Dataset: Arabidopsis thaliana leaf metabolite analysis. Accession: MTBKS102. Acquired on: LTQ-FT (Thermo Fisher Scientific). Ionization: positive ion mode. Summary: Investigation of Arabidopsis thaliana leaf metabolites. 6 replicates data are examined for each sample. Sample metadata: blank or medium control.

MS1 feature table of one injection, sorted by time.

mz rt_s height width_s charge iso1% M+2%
309.998 12 6.8e4 10 - - -
308.001 20 7.3e4 17 1 12 94
609.265 20 3.9e4 13 - - -
553.596 20 3.6e4 8 - - -
309.998 25 5.5e4 6 - - -
311.995 29 2.3e4 8 - - -
267.951 35 2.1e4 22 - - -
570.326 35 2.0e4 21 - - -
308.001 42 7.3e4 14 - - -
309.999 42 7.1e4 6 - - -
309.998 45 7.6e4 10 - - -
265.954 45 2.5e4 11 - - -
1139.653 49 8.9e4 45 - - -
308.001 54 4.9e4 4 1 22 -
1140.656 56 6.4e4 34 - - -
1125.685 56 5.2e4 24 - - -
308.001 58 6.7e4 11 - - -
309.998 58 4.8e4 5 1 16 -
311.995 65 2.5e4 18 - - -
309.998 66 7.1e4 16 - - -
308.001 66 6.3e4 5 - - -
267.951 78 2.1e4 6 - - -
308.001 79 7.9e4 11 1 14 99
265.954 79 2.1e4 13 - - -
308.001 94 7.9e4 9 - - -
309.998 94 7.3e4 14 - - -
953.428 96 2.4e4 9 - - -
309.998 101 7.0e4 4 - - -
309.998 103 6.3e4 8 - - -
1121.170 106 3.4e4 5 - - -
1104.706 106 3.1e4 4 - - -
570.325 106 2.3e4 39 - - -
1141.658 106 2.1e4 21 - - -
311.996 107 2.2e4 4 - - -
308.001 108 7.7e4 11 - - -
311.996 119 2.4e4 3 - - -
265.954 119 2.2e4 10 - - -
267.951 127 2.0e4 19 - - -
308.001 128 6.8e4 5 - - -
309.998 132 9.3e4 21 1 13 32
308.001 132 8.4e4 6 1 15 53
609.265 132 4.0e4 14 1 33 -
611.288 132 3.8e4 13 - - -
553.596 132 3.4e4 23 - - -
810.388 132 2.9e4 34 - - -
829.891 132 2.9e4 94 - - -
267.951 136 2.3e4 11 - - -
308.001 142 7.8e4 16 - - -
1104.706 153 2.8e4 35 - - -
308.002 157 8.1e4 7 - - -
309.999 157 8.0e4 5 - - -
810.889 157 2.5e4 18 - - -
309.998 172 5.9e4 8 - - -
309.998 175 6.2e4 6 - - -
267.951 179 2.1e4 13 - - -
309.998 180 8.1e4 8 - - -
265.954 180 2.2e4 25 - - -
570.325 189 2.4e4 26 - - -
309.998 196 7.0e4 8 1 16 -
308.001 203 7.5e4 6 - - -
309.998 203 7.1e4 7 - - -
553.262 203 4.7e4 7 3 74 -
609.265 203 4.1e4 7 - - -
611.288 203 3.6e4 14 - - -
810.890 203 2.3e4 20 - - -
308.001 214 8.4e4 16 - - -
309.998 214 8.2e4 18 - - -
1102.647 223 2.5e4 15 - - -
311.995 229 2.0e4 6 - - -
309.998 231 6.9e4 11 - - -
308.002 233 7.6e4 8 - - -
265.954 240 2.6e4 6 - - -
267.951 240 2.1e4 11 - - -
309.998 250 8.5e4 29 - - -
265.954 250 2.3e4 12 - - -
308.001 252 8.1e4 9 - - -
1185.646 266 2.3e4 9 1 57 -
309.998 274 7.6e4 19 - - -
265.954 274 2.1e4 13 - - -
267.951 281 2.3e4 4 - - -
553.596 282 3.9e4 16 - - -
1123.677 300 4.4e6 3 1 70 23
609.281 300 2.3e6 4 1 36 6
1101.696 300 1.6e6 4 1 68 24
810.414 300 1.1e6 4 2 85 -
829.890 300 2.2e5 3 - - -
265.954 300 1.7e5 3 - - -
607.265 300 1.3e5 4 - - -
267.951 300 1.1e5 4 - - -
553.261 300 1.0e5 4 - - -
309.993 300 6.3e4 4 - - -
267.952 300 2.8e4 4 - - -
308.001 301 1.0e6 3 1 4 91
311.995 301 2.8e5 3 - - -
308.001 301 1.6e5 5 1 23 22
235.179 301 1.4e5 4 - - -
818.413 301 5.8e4 3 2 161 -
821.911 301 5.5e4 5 - - -
235.180 310 1.0e5 7 1 20 -
235.181 312 1.1e5 13 1 18 -
